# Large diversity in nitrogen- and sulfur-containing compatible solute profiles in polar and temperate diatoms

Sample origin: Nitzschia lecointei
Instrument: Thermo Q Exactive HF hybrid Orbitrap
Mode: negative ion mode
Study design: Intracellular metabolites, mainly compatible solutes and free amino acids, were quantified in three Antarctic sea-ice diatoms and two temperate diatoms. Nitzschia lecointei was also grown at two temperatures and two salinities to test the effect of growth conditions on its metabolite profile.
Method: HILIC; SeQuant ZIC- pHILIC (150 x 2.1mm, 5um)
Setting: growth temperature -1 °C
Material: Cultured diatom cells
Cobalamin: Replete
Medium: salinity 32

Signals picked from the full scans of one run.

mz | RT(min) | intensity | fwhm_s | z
144.056 | 5.43 | 2.9e5 | 11 | -
102.055 | 5.43 | 1.6e5 | 202 | -
61.002 | 5.45 | 5.3e5 | 10 | -
165.019 | 5.45 | 1.8e5 | 37 | -
61.027 | 5.48 | 2.8e5 | 11 | -
60.869 | 5.50 | 7.1e5 | 5 | -
227.507 | 5.51 | 1.9e5 | 21 | -
171.067 | 5.53 | 5.4e5 | 12 | -
130.040 | 5.53 | 5.2e5 | 5 | -
118.040 | 5.53 | 4.8e5 | 8 | -
163.062 | 5.53 | 3.7e5 | 15 | -
114.935 | 5.56 | 5.0e5 | 18 | -
60.967 | 5.56 | 4.9e5 | 13 | -
68.013 | 5.57 | 6.4e5 | 6 | -
123.055 | 5.57 | 5.3e5 | 4 | -
82.029 | 5.57 | 5.2e5 | 6 | -
133.051 | 5.57 | 4.1e5 | 6 | -
150.066 | 5.57 | 4.0e5 | 4 | -
111.055 | 5.57 | 3.7e5 | 5 | -
147.067 | 5.57 | 3.3e5 | 15 | -
99.019 | 5.57 | 3.1e5 | 11 | -
107.024 | 5.57 | 2.9e5 | 6 | -
96.056 | 5.57 | 2.7e5 | 6 | -
95.024 | 5.57 | 2.7e5 | 19 | -
114.019 | 5.57 | 1.9e5 | 13 | -
96.008 | 5.57 | 1.6e5 | 27 | -
109.941 | 5.57 | 1.4e5 | 28 | -
73.028 | 5.59 | 1.3e5 | 18 | -
60.982 | 5.62 | 7.1e5 | 4 | -
60.957 | 5.62 | 3.0e5 | 30 | -
61.036 | 5.62 | 2.0e5 | 30 | -
154.947 | 5.63 | 1.1e5 | 7 | -
60.967 | 5.65 | 5.1e5 | 5 | -
61.027 | 5.67 | 2.8e5 | 15 | -
141.001 | 5.67 | 1.7e5 | 169 | -
91.039 | 5.67 | 1.4e5 | 22 | -
95.979 | 5.70 | 3.5e5 | 218 | -
206.163 | 5.70 | 1.3e5 | 35 | -
65.997 | 5.71 | 1.4e5 | 6 | -
112.998 | 5.71 | 1.3e5 | 40 | -
145.051 | 5.74 | 5.3e5 | 4 | -
81.045 | 5.74 | 4.7e5 | 6 | -
130.040 | 5.74 | 4.6e5 | 6 | -
136.051 | 5.74 | 4.6e5 | 4 | -
105.045 | 5.74 | 4.1e5 | 8 | -
163.062 | 5.74 | 4.0e5 | 6 | -
120.056 | 5.74 | 3.9e5 | 6 | -
148.051 | 5.74 | 3.8e5 | 4 | -
133.051 | 5.74 | 3.5e5 | 6 | -
110.035 | 5.74 | 3.4e5 | 5 | -
186.078 | 5.74 | 2.6e5 | 7 | -
96.056 | 5.74 | 2.6e5 | 3 | -
150.066 | 5.74 | 2.1e5 | 7 | -
157.051 | 5.74 | 2.1e5 | 7 | -
159.067 | 5.74 | 1.8e5 | 8 | -
138.066 | 5.74 | 1.6e5 | 6 | -
60.869 | 5.76 | 6.9e5 | 13 | -
227.507 | 5.76 | 1.7e5 | 6 | -
60.957 | 5.77 | 2.6e5 | 9 | -
60.973 | 5.77 | 1.7e5 | 21 | -
293.176 | 5.77 | 1.0e5 | 10 | -
227.506 | 5.84 | 2.0e5 | 31 | -
146.024 | 5.84 | 1.2e5 | 32 | -
239.140 | 5.84 | 8.9e4 | 7 | -
61.017 | 5.85 | 5.4e5 | 8 | -
61.004 | 5.85 | 2.3e5 | 39 | -
164.071 | 5.87 | 5.6e5 | 26 | -
124.051 | 5.88 | 1.9e5 | 15 | -
107.024 | 5.88 | 1.8e5 | 8 | -
121.051 | 5.90 | 4.8e5 | 4 | -
120.056 | 5.90 | 4.6e5 | 5 | -
130.040 | 5.90 | 4.2e5 | 5 | -
118.040 | 5.90 | 3.4e5 | 5 | -
171.067 | 5.90 | 2.9e5 | 6 | -
133.051 | 5.90 | 2.8e5 | 5 | -
157.051 | 5.90 | 2.8e5 | 5 | -
159.067 | 5.90 | 1.8e5 | 5 | -
88.003 | 5.90 | 1.4e5 | 8 | -
96.056 | 5.90 | 1.0e5 | 15 | -
60.869 | 5.93 | 7.0e5 | 13 | -
114.935 | 5.96 | 5.8e5 | 26 | -
96.008 | 5.96 | 1.4e5 | 9 | -
61.027 | 5.97 | 2.9e5 | 25 | -
121.028 | 5.99 | 1.5e5 | 44 | -
88.039 | 5.99 | 1.1e5 | 8 | -
109.941 | 5.99 | 1.1e5 | 14 | -
169.098 | 5.99 | 8.5e4 | 6 | -
206.163 | 5.99 | 8.4e4 | 7 | -
171.067 | 6.02 | 3.1e5 | 12 | -
131.035 | 6.02 | 2.6e5 | 7 | -
118.040 | 6.02 | 2.4e5 | 9 | -
138.066 | 6.02 | 1.0e5 | 6 | -
73.028 | 6.02 | 1.0e5 | 7 | -
61.017 | 6.04 | 5.2e5 | 28 | -
214.080 | 6.04 | 2.2e5 | 54 | -
154.947 | 6.04 | 1.0e5 | 7 | -
101.023 | 6.04 | 9.4e4 | 12 | -
137.940 | 6.05 | 4.1e5 | 115 | -
121.051 | 6.05 | 3.0e5 | 17 | -
159.067 | 6.05 | 1.3e5 | 11 | -
